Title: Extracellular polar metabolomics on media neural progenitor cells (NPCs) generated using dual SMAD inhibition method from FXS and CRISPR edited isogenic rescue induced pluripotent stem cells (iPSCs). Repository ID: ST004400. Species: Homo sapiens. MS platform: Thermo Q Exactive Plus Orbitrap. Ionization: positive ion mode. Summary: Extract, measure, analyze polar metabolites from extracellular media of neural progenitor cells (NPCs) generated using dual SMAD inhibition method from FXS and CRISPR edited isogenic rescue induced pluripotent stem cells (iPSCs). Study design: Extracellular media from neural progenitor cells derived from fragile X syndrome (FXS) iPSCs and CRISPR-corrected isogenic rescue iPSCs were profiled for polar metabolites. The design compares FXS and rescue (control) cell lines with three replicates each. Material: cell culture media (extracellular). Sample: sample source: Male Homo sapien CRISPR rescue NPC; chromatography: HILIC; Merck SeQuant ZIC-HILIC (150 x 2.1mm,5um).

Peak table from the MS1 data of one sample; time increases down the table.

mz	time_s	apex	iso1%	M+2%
114.128	380	8.3e4	-	-
124.041	380	7.9e4	-	-
114.078	380	6.7e4	-	-
222.123	380	5.7e4	-	-
121.032	382	3.7e5	-	-
174.038	382	3.3e5	-	-
247.106	382	1.4e5	-	-
261.144	382	8.7e4	-	-
214.126	382	5.9e4	-	-
278.247	383	1.0e5	-	-
192.087	383	9.3e4	-	-
118.081	385	2.9e5	-	-
127.050	385	2.6e5	-	-
198.123	385	2.6e5	-	-
118.099	385	1.6e5	-	-
216.084	385	9.5e4	-	-
118.045	385	9.3e4	-	-
115.050	385	6.9e4	-	-
176.139	385	6.7e4	-	-
119.084	386	3.4e5	-	-
190.143	386	3.2e5	-	-
314.138	386	2.4e5	-	-
196.063	386	2.3e5	-	-
278.123	386	1.9e5	-	-
260.112	386	1.5e5	-	-
105.122	386	1.5e5	-	-
194.092	386	1.4e5	-	-
112.100	386	1.2e5	-	-
356.184	386	1.2e5	-	-
246.181	386	1.2e5	-	-
212.105	386	1.0e5	-	-
221.092	386	9.7e4	-	-
103.123	386	8.9e4	-	-
179.081	386	8.6e4	-	-
174.102	386	7.6e4	-	-
128.126	386	7.5e4	-	-
89.071	386	6.1e4	-	-
125.107	387	2.2e5	-	-
73.078	387	2.1e5	-	-
222.116	387	1.9e5	-	-
298.161	387	1.8e5	-	-
200.058	387	1.1e5	-	-
174.076	387	8.9e4	-	-
161.096	387	6.6e4	-	-
162.050	389	4.7e5	-	-
153.102	389	3.8e5	-	-
226.107	389	2.8e5	-	-
198.079	389	2.7e5	-	-
223.074	389	2.5e5	-	-
137.059	389	1.9e5	-	-
163.086	389	1.6e5	-	-
354.078	389	1.4e5	-	-
222.108	389	1.3e5	-	-
344.227	389	1.2e5	-	-
163.098	389	1.2e5	-	-
388.253	389	1.1e5	-	-
182.084	389	1.0e5	-	-
336.120	389	9.8e4	-	-
320.143	389	8.5e4	-	-
356.217	389	8.3e4	-	-
128.082	389	7.9e4	-	-
146.129	389	7.1e4	-	-
409.182	389	7.0e4	-	-
177.095	389	6.7e4	-	-
207.112	389	6.3e4	-	-
200.237	389	6.1e4	-	-
500.296	389	5.7e4	-	-
80.050	390	3.2e5	-	-
118.098	390	2.1e5	-	-
160.108	390	2.0e5	-	-
108.068	390	1.6e5	-	-
118.093	390	1.6e5	-	-
137.082	390	1.4e5	-	-
142.050	390	1.2e5	-	-
182.117	390	1.1e5	-	-
210.112	390	1.0e5	-	-
196.096	390	1.0e5	-	-
147.149	390	8.2e4	-	-
190.050	390	8.0e4	-	-
196.144	390	7.2e4	-	-
236.139	390	6.9e4	-	-
82.066	390	6.7e4	-	-
254.149	390	5.5e4	-	-
249.101	390	5.4e4	-	-
72.083	392	2.7e5	-	-
238.086	392	1.6e5	-	-
316.189	392	1.3e5	-	-
150.112	392	9.8e4	-	-
383.217	392	8.9e4	-	-
239.248	392	8.3e4	-	-
158.129	393	4.2e5	-	-
144.113	395	4.2e5	-	-
195.122	395	2.4e5	-	-
172.144	395	7.1e4	-	-
257.258	395	5.6e4	-	-
293.170	396	4.7e5	-	-
155.081	396	2.4e5	-	-
134.117	396	1.2e5	-	-
248.233	396	1.1e5	-	-
148.087	396	9.0e4	-	-
